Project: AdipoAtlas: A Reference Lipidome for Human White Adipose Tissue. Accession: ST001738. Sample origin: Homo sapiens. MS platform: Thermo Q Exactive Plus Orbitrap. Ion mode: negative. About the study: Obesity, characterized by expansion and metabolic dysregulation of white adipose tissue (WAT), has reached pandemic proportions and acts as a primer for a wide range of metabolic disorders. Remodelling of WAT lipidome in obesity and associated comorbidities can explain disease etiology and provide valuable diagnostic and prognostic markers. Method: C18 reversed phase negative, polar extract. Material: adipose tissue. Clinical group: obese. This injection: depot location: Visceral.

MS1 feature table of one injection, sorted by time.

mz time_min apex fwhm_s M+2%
134.865 20.52 8.4e5 4 -
160.976 20.55 1.4e5 6 -
1092.769 20.56 4.7e4 12 -
860.695 20.58 9.2e4 17 -
134.865 20.60 9.2e5 6 -
693.613 20.60 4.6e4 8 -
652.588 20.61 4.8e5 9 10
859.690 20.61 1.6e5 12 -
642.560 20.61 9.0e4 9 33
668.593 20.62 4.6e4 10 -
746.591 20.63 3.9e4 11 -
1004.725 20.63 3.9e4 9 -
1383.872 20.64 4.3e4 10 45
666.596 20.65 1.6e5 10 -
160.976 20.65 1.5e5 6 -
744.555 20.65 5.1e4 10 -
680.610 20.66 1.8e5 10 -
316.948 20.67 1.1e6 15 -
134.865 20.70 9.9e5 8 -
160.976 20.71 1.5e5 2 -
668.575 20.71 3.2e5 10 -
695.594 20.71 1.0e5 10 -
671.575 20.71 4.0e4 9 -
704.600 20.71 3.8e4 11 -
134.865 20.74 1.2e6 7 -
670.571 20.74 8.4e4 12 -
160.976 20.78 1.5e5 4 -
624.593 20.78 8.0e4 10 -
711.558 20.78 7.2e4 10 -
640.580 20.79 2.3e5 10 30
667.599 20.79 9.0e4 18 -
652.616 20.82 1.7e5 11 -
100.905 20.82 1.6e5 191 -
142.896 20.83 5.7e4 190 -
146.961 20.84 2.1e5 39 -
372.901 20.85 4.7e4 124 -
646.612 20.88 7.5e4 9 -
134.865 20.89 1.2e6 8 -
842.672 20.89 1.2e5 9 17
833.675 20.89 1.2e5 12 -
1180.793 20.89 9.1e4 7 24
682.591 20.90 1.1e6 10 -
709.610 20.90 3.3e5 10 12
736.646 20.90 3.8e4 8 -
684.586 20.91 3.2e5 8 13
718.616 20.91 1.2e5 10 -
756.591 20.91 6.5e4 11 -
761.610 20.91 5.8e4 10 -
160.976 20.93 1.5e5 8 -
760.607 20.94 1.3e5 9 -
913.662 20.97 3.2e5 18 18
981.650 20.97 1.6e5 18 -
1049.637 20.97 8.9e4 15 -
718.635 20.97 7.5e4 10 -
1117.624 20.97 5.6e4 19 -
807.599 20.97 4.2e4 9 -
146.961 21.03 2.2e5 40 -
160.976 21.03 1.5e5 6 -
1087.731 21.03 4.0e4 8 -
1106.784 21.04 1.0e5 14 26
982.653 21.04 9.0e4 17 -
239.060 21.04 4.3e4 8 -
1047.759 21.04 4.0e4 13 -
1018.741 21.08 1.6e5 10 -
160.976 21.08 1.4e5 3 -
1086.728 21.08 6.9e4 8 -
469.913 21.08 4.4e4 38 -
684.599 21.09 8.9e4 12 -
659.575 21.09 6.9e4 11 -
690.640 21.09 3.8e4 10 -
136.862 21.10 2.0e5 251 -
734.591 21.11 5.6e4 10 -
134.866 21.12 1.1e6 7 -
160.976 21.12 1.4e5 5 -
667.608 21.14 1.2e6 10 -
669.614 21.14 4.2e4 11 -
696.605 21.14 4.0e4 8 -
134.865 21.15 1.1e6 4 -
683.594 21.16 5.5e5 10 -
656.575 21.16 5.4e5 11 29
668.611 21.16 2.6e5 11 -
684.587 21.16 2.2e5 9 -
706.635 21.16 1.9e5 7 10
650.868 21.16 1.4e5 24 -
718.855 21.16 8.5e4 18 -
695.628 21.16 8.4e4 6 -
806.597 21.16 7.1e4 6 -
576.864 21.16 6.6e4 25 -
646.611 21.16 5.5e4 11 -
604.871 21.16 5.5e4 19 -
521.913 21.16 5.4e4 21 -
728.560 21.16 4.4e4 10 -
656.885 21.17 1.5e5 20 -
724.872 21.17 8.3e4 11 -
512.878 21.17 5.6e4 20 -
786.843 21.17 5.3e4 17 -
526.866 21.17 5.2e4 24 -
515.896 21.17 4.1e4 20 -
792.860 21.22 5.0e4 16 -
134.865 21.23 1.1e6 6 -
